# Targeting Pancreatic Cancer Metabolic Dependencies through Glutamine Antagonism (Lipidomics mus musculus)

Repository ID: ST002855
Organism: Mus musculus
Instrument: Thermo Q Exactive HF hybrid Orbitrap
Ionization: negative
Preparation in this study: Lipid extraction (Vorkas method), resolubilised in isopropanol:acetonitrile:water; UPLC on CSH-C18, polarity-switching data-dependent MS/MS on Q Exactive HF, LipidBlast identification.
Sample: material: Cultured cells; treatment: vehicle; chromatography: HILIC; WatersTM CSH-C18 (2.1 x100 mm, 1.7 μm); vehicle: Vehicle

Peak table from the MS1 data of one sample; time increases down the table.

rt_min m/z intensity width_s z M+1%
19.70 415.2092 1.4e4 7 - -
19.70 508.2403 1.4e4 9 - -
19.70 431.2039 1.3e4 8 - -
19.70 391.1728 1.3e4 8 - -
19.70 398.2189 1.3e4 9 - -
19.70 398.1827 1.2e4 11 - -
19.70 493.2773 1.2e4 11 - -
19.70 379.2084 1.1e4 9 - -
19.70 462.2459 1.1e4 7 - -
19.70 481.2409 1.1e4 9 - -
19.70 403.1726 1.1e4 8 - -
19.70 535.2878 1.1e4 5 - -
19.70 451.1939 1.0e4 7 - -
19.70 554.3188 1.0e4 7 - -
19.70 517.2771 9.5e3 8 - -
19.70 521.2722 8.8e3 9 - -
19.72 402.1776 1.6e4 8 - -
19.90 385.2350 2.4e4 8 - -
19.90 383.2193 2.3e4 8 - -
19.90 371.2191 2.0e4 7 - -
19.90 354.2039 1.5e4 8 - -
19.90 380.2197 1.3e4 7 - -
19.90 400.2094 1.2e4 9 - -
19.90 424.2461 1.1e4 7 - -
19.90 356.2196 1.1e4 8 - -
19.90 441.2612 1.1e4 8 - -
19.90 426.2617 1.0e4 8 - -
19.90 384.2145 9.6e3 8 - -
19.90 439.2457 9.4e3 8 - -
19.90 372.2143 9.4e3 9 - -
19.90 367.1878 9.1e3 17 - -
19.90 364.1885 8.9e3 8 - -
19.90 357.2399 8.8e3 11 - -
19.90 457.2926 8.8e3 7 - -
19.90 382.1990 8.1e3 11 - -
19.90 468.2720 7.8e3 8 - -
19.92 397.2348 1.7e4 9 - -
19.92 399.2504 1.7e4 8 - -
19.92 353.2087 1.6e4 8 - -
19.92 412.2459 1.4e4 7 - -
19.92 398.2300 1.4e4 8 - -
19.92 386.2192 1.4e4 7 - -
19.92 400.2458 1.3e4 8 - -
19.92 378.2040 1.2e4 7 - -
19.92 428.2407 1.2e4 8 - -
19.92 414.2616 1.1e4 7 - -
19.92 409.2352 1.0e4 7 - -
19.92 442.2564 9.9e3 7 - -
